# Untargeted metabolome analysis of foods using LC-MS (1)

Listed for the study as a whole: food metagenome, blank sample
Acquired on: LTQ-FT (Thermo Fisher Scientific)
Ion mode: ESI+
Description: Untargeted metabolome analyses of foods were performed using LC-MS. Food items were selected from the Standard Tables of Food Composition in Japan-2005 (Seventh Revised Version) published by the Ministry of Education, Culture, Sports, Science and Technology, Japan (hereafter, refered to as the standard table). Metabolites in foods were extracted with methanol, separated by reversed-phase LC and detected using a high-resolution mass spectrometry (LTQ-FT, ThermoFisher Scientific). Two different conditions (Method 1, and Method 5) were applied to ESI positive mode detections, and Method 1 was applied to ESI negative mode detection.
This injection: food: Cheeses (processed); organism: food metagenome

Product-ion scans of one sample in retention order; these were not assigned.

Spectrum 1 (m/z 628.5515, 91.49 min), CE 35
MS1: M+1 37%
mz,intensity
323.3572,3
355.3266,79
356.3983,40
383.2877,35
384.4022,17
508.1273,4
516.6850,5
523.7157,48
524.5571,100
612.3261,14

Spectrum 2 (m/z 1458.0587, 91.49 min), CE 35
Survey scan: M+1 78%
mz,intensity
574.8765,66
575.6117,26
599.5963,51
602.4462,29
715.0620,66
716.7413,36
717.4034,81
740.3258,70
742.4430,100
1310.6733,22

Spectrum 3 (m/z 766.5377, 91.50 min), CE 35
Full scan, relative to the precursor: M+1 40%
mz,intensity
250.2056,2
342.2437,5
358.2253,3
626.3730,100
627.0757,3
724.3502,4
759.0668,2

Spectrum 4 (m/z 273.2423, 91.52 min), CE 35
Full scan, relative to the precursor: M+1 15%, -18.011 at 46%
mz,intensity
148.9217,61
189.1376,50
191.0545,38
237.2583,31
246.0277,84
255.2287,100
256.2511,23

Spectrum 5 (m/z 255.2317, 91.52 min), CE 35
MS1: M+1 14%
mz,intensity
143.0604,3
157.0467,4
167.1274,2
171.0591,8
185.0974,9
199.0964,4
219.1489,25
237.2394,100

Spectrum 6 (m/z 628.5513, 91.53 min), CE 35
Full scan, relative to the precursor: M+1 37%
mz,intensity
327.0728,6
328.2940,5
355.3130,76
356.3654,50
383.3676,43
384.3550,39
508.0261,6
523.6396,56
524.5298,100
612.1910,26

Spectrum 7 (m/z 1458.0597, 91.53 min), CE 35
mz,intensity
636.6588,68
678.6674,100
804.4804,24
1366.4541,18

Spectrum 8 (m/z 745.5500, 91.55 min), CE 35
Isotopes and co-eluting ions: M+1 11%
mz,intensity
601.6016,4
602.5785,29
603.6014,23
604.6275,100

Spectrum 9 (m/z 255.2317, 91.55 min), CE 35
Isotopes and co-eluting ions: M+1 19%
mz,intensity
149.0451,2
156.9968,5
163.0266,2
171.0063,7
185.0865,8
199.1329,4
219.1791,23
237.1647,100

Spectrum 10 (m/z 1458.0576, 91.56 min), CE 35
mz,intensity
602.5095,33
714.1084,61
715.4009,78
716.6287,63
717.6279,43
741.7950,70
805.3551,77
965.9321,34
1104.3358,100
1295.8839,83

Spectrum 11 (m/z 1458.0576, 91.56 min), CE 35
mz,intensity
575.6417,47
577.2627,2
601.7064,13
716.4198,54
742.2994,100
1398.0808,10

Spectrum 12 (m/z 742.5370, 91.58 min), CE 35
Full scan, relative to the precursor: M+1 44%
mz,intensity
601.5464,100

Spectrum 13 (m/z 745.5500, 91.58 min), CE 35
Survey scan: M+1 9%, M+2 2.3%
mz,intensity
308.6911,2
527.4164,2
601.7089,3
602.6392,15
603.7058,36
604.6411,100

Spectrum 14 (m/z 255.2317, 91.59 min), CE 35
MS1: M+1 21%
mz,intensity
143.0737,3
157.0478,5
171.1051,8
185.0601,7
199.0216,6
219.2415,24
237.1480,100

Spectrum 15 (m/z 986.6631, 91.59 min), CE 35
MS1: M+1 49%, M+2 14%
mz,intensity
291.0996,9
291.7169,4
353.2804,3
441.2900,8
557.3680,5
617.6423,4
731.0468,3
842.9728,3
950.9802,8
969.4219,100

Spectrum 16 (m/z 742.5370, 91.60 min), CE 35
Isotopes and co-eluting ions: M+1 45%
mz,intensity
601.4955,100

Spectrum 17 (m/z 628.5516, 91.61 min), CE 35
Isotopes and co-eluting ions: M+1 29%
mz,intensity
327.2863,4
355.3087,74
383.3493,48
523.5812,100
611.3589,11

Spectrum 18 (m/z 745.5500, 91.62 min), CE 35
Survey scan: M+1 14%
mz,intensity
287.9632,2
462.4499,3
601.5620,6
602.6135,19
603.7291,37
604.6497,100

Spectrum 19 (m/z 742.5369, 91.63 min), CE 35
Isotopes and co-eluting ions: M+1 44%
mz,intensity
601.4958,100

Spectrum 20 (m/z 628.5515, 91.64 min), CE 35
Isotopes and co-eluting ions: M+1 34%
mz,intensity
327.3765,5
355.3067,86
383.3121,50
411.3658,3
523.4871,100
611.3779,14

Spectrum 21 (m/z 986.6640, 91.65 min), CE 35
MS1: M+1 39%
mz,intensity
291.2235,9
308.9691,11
441.4613,4
529.2455,5
661.3867,4
731.1726,5
843.3773,4
925.4680,26
968.7515,23
969.4319,100

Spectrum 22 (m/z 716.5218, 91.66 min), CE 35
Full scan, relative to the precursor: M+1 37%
mz,intensity
575.5914,100

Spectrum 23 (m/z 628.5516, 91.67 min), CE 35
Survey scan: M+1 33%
mz,intensity
327.2629,6
355.3385,77
383.4029,49
411.4187,3
523.5030,100
611.2773,16

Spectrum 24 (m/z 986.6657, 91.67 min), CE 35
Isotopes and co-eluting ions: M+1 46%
mz,intensity
291.3583,7
317.3807,4
343.2214,3
441.1635,4
484.4976,3
528.9901,8
573.5099,6
617.2495,7
661.1476,5
969.4828,100

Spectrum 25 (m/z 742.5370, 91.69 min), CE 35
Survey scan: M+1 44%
mz,intensity
601.6884,13
602.5948,54
603.5404,100

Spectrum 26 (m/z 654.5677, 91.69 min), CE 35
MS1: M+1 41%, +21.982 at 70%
mz,intensity
210.8625,2
355.3026,100
381.3058,20
383.3547,17
409.4469,53
549.4709,92
636.6103,5
637.4971,15

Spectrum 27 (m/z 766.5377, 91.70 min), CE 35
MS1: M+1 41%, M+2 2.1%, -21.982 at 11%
mz,intensity
625.6196,100
722.6733,3
723.4860,2

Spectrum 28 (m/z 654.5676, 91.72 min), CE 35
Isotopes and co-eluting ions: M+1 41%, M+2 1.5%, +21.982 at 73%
mz,intensity
355.3967,78
381.2754,14
383.3265,17
409.4199,42
521.3384,3
549.6129,100
636.8670,6
637.5740,18

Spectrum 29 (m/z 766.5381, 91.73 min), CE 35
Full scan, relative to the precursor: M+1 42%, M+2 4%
mz,intensity
291.1588,4
333.1946,4
378.3910,6
484.3192,3
562.4181,4
589.5068,6
599.2694,6
625.5815,100
722.4377,30
749.2376,24

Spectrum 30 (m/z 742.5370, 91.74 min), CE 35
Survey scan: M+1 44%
mz,intensity
601.5572,100
602.5191,23

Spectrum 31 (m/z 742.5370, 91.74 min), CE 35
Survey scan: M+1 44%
mz,intensity
601.7645,15
602.5734,65
603.5927,100

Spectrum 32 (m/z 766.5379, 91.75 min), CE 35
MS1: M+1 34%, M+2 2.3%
mz,intensity
279.9035,12
309.0130,6
341.3768,18
467.4052,6
624.7640,26
625.5859,100
668.8150,5
722.8047,42
723.6347,51
749.3533,43

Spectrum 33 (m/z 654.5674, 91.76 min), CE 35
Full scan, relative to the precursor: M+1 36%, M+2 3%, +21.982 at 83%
mz,intensity
355.3853,80
381.3720,13
383.3306,14
409.4748,33
521.5899,3
549.4810,100
636.3350,2
637.3956,14

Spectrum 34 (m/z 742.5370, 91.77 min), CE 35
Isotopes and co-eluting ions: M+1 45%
mz,intensity
601.5402,100
602.6371,21

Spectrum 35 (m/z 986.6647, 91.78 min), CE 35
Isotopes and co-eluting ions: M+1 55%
mz,intensity
291.2538,8
496.4572,19
529.2775,6
573.2715,6
575.6098,6
643.0508,9
749.4001,7
882.4125,7
969.2980,64
970.3789,100

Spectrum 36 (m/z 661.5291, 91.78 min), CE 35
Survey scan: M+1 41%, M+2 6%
mz,intensity
229.7861,14
350.3318,21
351.2689,18
383.0777,26
432.3284,11
451.3854,21
559.7580,12
572.2588,43
573.5911,16
643.5563,100

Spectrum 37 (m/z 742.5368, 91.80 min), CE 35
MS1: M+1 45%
mz,intensity
601.7016,79
602.5992,100

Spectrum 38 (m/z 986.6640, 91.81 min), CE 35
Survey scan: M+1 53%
mz,intensity
291.2744,8
425.2577,5
430.3260,12
467.2175,7
485.2454,13
496.4815,50
618.4999,11
969.5297,100
970.5042,95
971.5897,5

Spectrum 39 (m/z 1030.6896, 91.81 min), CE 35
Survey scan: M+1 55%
mz,intensity
319.3866,5
353.0931,5
378.8248,7
573.2435,7
576.6000,21
730.8888,5
887.1365,8
969.4291,7
1012.9163,38
1013.6007,100

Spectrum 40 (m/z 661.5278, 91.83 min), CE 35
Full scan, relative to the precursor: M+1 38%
mz,intensity
403.4296,6
432.4437,21
489.6644,11
517.6235,16
523.3192,7
573.4034,9
576.6808,6
601.8242,25
643.3892,100
645.5577,10

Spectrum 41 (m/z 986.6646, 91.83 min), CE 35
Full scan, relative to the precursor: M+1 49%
mz,intensity
309.2900,7
387.0169,10
422.9560,7
496.5291,21
838.5442,8
843.1018,7
881.7819,7
927.7919,7
969.4055,100
970.4696,67

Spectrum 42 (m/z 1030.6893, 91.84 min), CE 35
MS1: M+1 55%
mz,intensity
335.1824,5
337.7227,4
397.1265,6
431.0629,5
573.3555,5
596.3489,8
653.2559,5
705.5986,9
1013.3351,100
1013.9470,5

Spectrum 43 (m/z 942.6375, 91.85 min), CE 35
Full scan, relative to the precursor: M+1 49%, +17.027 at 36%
mz,intensity
291.2449,5
316.9950,8
335.1541,5
377.3877,6
425.3079,4
510.4964,6
766.1793,7
775.0616,5
881.5221,15
925.3674,100

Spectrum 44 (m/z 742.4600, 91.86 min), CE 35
mz,intensity
601.5045,100

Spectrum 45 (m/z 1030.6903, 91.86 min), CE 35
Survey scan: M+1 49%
mz,intensity
352.7405,21
441.2321,7
513.4010,8
529.3879,6
575.0197,7
617.2896,10
881.0367,7
974.7089,6
1012.8320,27
1013.5333,100

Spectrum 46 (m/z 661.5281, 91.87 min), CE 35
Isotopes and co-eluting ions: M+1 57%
mz,intensity
212.8535,16
450.9893,23
520.5089,21
523.8233,20
539.7891,18
545.3499,13
612.0065,26
625.8004,59
643.4644,100
645.5190,71

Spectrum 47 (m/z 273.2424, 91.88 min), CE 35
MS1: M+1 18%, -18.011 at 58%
mz,intensity
144.9447,22
184.8888,7
245.3111,20
255.3011,100

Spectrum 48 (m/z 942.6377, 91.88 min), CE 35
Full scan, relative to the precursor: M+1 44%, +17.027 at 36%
mz,intensity
269.2608,7
353.2331,7
362.8570,7
425.2726,7
517.7601,7
705.6692,27
746.1895,54
826.3947,55
924.8922,31
925.6715,100

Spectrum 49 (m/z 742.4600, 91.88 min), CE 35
mz,intensity
601.4794,100

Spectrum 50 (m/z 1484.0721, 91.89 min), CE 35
mz,intensity
546.3224,18
599.5909,41
600.8778,100
601.6044,77
602.6847,29
643.7426,17
740.5599,95
741.7590,29
743.6249,57
765.5393,19

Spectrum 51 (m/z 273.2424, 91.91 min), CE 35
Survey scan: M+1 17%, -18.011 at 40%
mz,intensity
120.9389,20
132.0938,14
201.1338,11
237.1542,7
255.2136,100
256.0167,28

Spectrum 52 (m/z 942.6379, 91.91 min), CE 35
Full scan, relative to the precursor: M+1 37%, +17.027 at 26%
mz,intensity
291.2334,4
317.1661,2
335.1487,7
352.7985,3
379.0946,2
397.2009,3
485.3398,6
529.3270,4
705.7031,4
925.4496,100

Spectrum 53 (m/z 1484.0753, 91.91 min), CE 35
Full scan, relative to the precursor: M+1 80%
mz,intensity
599.4461,66
600.6375,79
601.5873,93
602.6802,35
739.9406,84
740.8334,90
741.7546,70
742.4487,42
743.3486,100
767.0753,35

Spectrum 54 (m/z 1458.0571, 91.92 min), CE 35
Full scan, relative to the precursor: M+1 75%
mz,intensity
486.3578,42
509.4532,62
579.2592,59
599.5490,83
717.6461,90
740.2576,100
743.7278,93
976.2440,90
989.2091,51
1186.2520,80

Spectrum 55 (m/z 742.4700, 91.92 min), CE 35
mz,intensity
601.5095,100

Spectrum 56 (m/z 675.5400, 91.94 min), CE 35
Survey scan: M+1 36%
mz,intensity
336.2944,4
419.4034,3
463.3627,3
490.5165,2
525.9611,8
563.4035,6
598.1121,5
634.1525,5
657.5982,100

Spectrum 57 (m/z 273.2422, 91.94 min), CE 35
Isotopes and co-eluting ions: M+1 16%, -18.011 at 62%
mz,intensity
148.2376,42
206.8665,31
217.4209,12
219.4326,30
234.1598,100
255.3072,92
258.3806,31

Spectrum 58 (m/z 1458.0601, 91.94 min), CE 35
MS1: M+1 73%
mz,intensity
553.8439,28
600.4940,100
756.2197,91
1167.0863,41
1214.2433,47

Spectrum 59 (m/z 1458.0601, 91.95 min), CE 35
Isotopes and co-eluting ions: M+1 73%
mz,intensity
473.8243,36
716.2482,100
742.2601,56

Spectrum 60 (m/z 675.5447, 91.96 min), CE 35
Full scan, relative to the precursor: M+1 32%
mz,intensity
336.6674,6
419.2841,3
440.9723,4
483.1152,5
534.6784,6
565.6359,4
596.8998,12
598.3022,2
657.4613,100
658.6009,7
